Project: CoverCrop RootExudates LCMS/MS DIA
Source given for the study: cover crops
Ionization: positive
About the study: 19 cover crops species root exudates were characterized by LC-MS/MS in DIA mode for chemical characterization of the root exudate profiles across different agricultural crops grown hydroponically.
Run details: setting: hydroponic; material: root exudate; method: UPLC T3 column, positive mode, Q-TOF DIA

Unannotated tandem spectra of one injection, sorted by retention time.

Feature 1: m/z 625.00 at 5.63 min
91.0547 (27), 112.1125 (100), 123.0810 (32), 135.0816 (51), 146.0607 (30), 226.1593 (30), 238.1595 (41), 240.1747 (70), 244.2067 (24), 423.3618 (69)

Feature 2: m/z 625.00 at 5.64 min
91.0544 (29), 112.1121 (100), 123.0810 (37), 135.0812 (44), 226.1602 (31), 238.1589 (29), 240.1744 (69), 242.1902 (29), 244.2060 (26), 423.3618 (37)

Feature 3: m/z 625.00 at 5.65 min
91.0548 (27), 112.1124 (100), 123.0812 (37), 135.0811 (34), 226.1594 (27), 240.1752 (70), 386.2150 (25), 419.2621 (27), 505.2070 (28), 617.2575 (25)

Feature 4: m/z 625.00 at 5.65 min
91.0543 (25), 112.1126 (100), 123.0805 (29), 135.0808 (32), 208.1128 (44), 226.1593 (25), 240.1750 (71), 386.2151 (38), 505.2065 (37), 564.3609 (29)

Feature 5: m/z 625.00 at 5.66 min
112.1125 (100), 123.0812 (35), 135.0804 (32), 208.1126 (81), 222.1281 (35), 240.1751 (75), 386.2152 (60), 505.2068 (45), 560.3079 (33), 564.3623 (28)

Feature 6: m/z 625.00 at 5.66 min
112.1125 (63), 123.0811 (24), 208.1127 (100), 209.1167 (23), 222.1281 (50), 240.1755 (51), 386.2152 (44), 505.2055 (34), 560.3094 (46), 560.8108 (25)

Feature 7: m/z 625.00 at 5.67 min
112.1125 (50), 123.0811 (22), 208.1127 (100), 209.1162 (20), 222.1285 (57), 240.1749 (38), 386.2155 (27), 505.2056 (30), 560.3088 (71), 560.8101 (36)

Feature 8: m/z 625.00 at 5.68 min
112.1123 (48), 123.0813 (22), 208.1128 (100), 209.1160 (19), 222.1287 (54), 240.1750 (31), 505.2069 (32), 560.3091 (91), 560.8111 (46), 561.3118 (20)

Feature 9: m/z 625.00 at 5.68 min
112.1125 (55), 123.0810 (25), 208.1127 (95), 222.1283 (50), 226.1589 (23), 228.1748 (23), 240.1752 (29), 505.2072 (56), 560.3087 (100), 560.8108 (48)

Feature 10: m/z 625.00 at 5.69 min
112.1127 (85), 123.0809 (36), 208.1130 (96), 222.1281 (46), 226.1591 (37), 228.1745 (43), 240.1755 (37), 505.2062 (100), 560.3096 (94), 560.8110 (42)

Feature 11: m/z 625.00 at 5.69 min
112.1124 (64), 123.0811 (24), 208.1127 (46), 222.1273 (24), 226.1587 (32), 228.1746 (39), 240.1754 (34), 505.2064 (100), 506.2106 (24), 560.3097 (41)

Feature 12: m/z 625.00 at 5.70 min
112.1124 (87), 123.0815 (36), 135.0808 (31), 208.1122 (34), 226.1594 (35), 228.1746 (45), 240.1749 (60), 252.1743 (27), 351.1772 (29), 505.2057 (100)

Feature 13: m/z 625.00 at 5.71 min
112.1126 (84), 123.0815 (35), 135.0811 (30), 208.1124 (29), 226.1592 (37), 228.1745 (35), 240.1756 (100), 351.1787 (44), 469.1119 (31), 505.2066 (56)

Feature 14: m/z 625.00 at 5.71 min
112.1121 (67), 123.0807 (27), 135.0817 (26), 226.1594 (23), 240.1754 (100), 244.2065 (26), 252.1752 (23), 351.1787 (34), 362.1878 (21), 469.1121 (21)

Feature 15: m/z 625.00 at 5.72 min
112.1125 (63), 123.0813 (23), 135.0815 (25), 238.1577 (19), 240.1755 (100), 242.1904 (18), 244.2064 (26), 252.1749 (18), 351.1798 (32), 362.1869 (21)

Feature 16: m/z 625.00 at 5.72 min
91.0542 (20), 112.1121 (66), 123.0813 (26), 135.0810 (26), 240.1753 (100), 242.1905 (20), 244.2064 (27), 252.1750 (21), 351.1792 (25), 503.2258 (25)

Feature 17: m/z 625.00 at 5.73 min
112.1125 (76), 123.0808 (30), 135.0812 (30), 240.1746 (100), 244.2063 (30), 252.1746 (31), 276.1021 (30), 315.1775 (26), 420.2312 (27), 503.2254 (35)

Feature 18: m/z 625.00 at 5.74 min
112.1127 (88), 123.0811 (32), 135.0806 (32), 240.1757 (100), 244.2058 (31), 252.1748 (41), 276.1028 (40), 315.1789 (36), 503.2282 (43), 582.3230 (48)

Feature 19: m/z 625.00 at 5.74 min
112.1124 (87), 123.0812 (36), 135.0809 (35), 240.1750 (98), 252.1744 (53), 301.0723 (46), 315.1783 (40), 503.2262 (35), 582.3223 (100), 582.8229 (55)

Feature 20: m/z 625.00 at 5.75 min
112.1127 (59), 123.0814 (24), 240.1755 (67), 252.1757 (34), 286.0483 (37), 301.0718 (47), 315.1782 (27), 447.2006 (37), 582.3226 (100), 582.8240 (53)

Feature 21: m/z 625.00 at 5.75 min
112.1128 (53), 149.0240 (29), 240.1760 (72), 252.1756 (33), 286.0481 (42), 301.0718 (51), 315.1779 (30), 447.1998 (100), 582.3221 (98), 582.8238 (51)

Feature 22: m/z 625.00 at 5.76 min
112.1123 (23), 240.1751 (34), 252.1749 (16), 286.0476 (18), 301.0717 (24), 315.1787 (17), 447.1997 (100), 448.2043 (23), 582.3227 (31), 582.8234 (15)

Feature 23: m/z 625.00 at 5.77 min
112.1125 (15), 210.1281 (8), 240.1751 (21), 252.1753 (10), 286.0476 (8), 301.0724 (11), 315.1791 (12), 447.1994 (100), 448.2034 (23), 582.3220 (9)

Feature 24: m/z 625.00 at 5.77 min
112.1124 (11), 138.0922 (5), 210.1291 (6), 226.1594 (6), 240.1753 (16), 252.1753 (7), 301.0724 (5), 315.1780 (10), 447.1993 (100), 448.2029 (22)

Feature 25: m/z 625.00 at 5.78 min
112.1123 (9), 135.0810 (4), 240.1752 (13), 244.2064 (4), 252.1747 (6), 315.1787 (9), 447.1992 (100), 448.2030 (23), 449.2077 (4), 463.1737 (5)

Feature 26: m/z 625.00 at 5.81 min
112.1125 (4), 222.1289 (5), 240.1750 (4), 244.2065 (4), 315.1773 (3), 447.1993 (100), 447.4132 (4), 448.2024 (23), 449.2055 (4), 463.1735 (6)

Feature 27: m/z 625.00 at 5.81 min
112.1124 (6), 222.1285 (13), 240.1749 (7), 244.2065 (6), 303.2071 (7), 430.2405 (5), 447.1992 (100), 448.2031 (22), 463.1739 (6), 604.3342 (7)

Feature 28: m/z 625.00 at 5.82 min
112.1125 (13), 221.1278 (10), 222.1284 (38), 240.1750 (16), 244.2067 (11), 303.2069 (13), 447.1992 (100), 448.2031 (23), 604.3350 (19), 604.8366 (10)

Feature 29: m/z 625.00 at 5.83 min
112.1124 (31), 135.0807 (27), 221.1271 (23), 222.1282 (93), 240.1752 (38), 244.2062 (28), 303.2065 (26), 447.1993 (100), 604.3344 (41), 604.8358 (23)

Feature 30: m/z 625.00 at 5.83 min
112.1122 (43), 135.0811 (45), 222.1284 (100), 223.1328 (24), 240.1754 (51), 244.2066 (45), 252.1748 (21), 303.2071 (21), 447.2006 (47), 604.3355 (34)
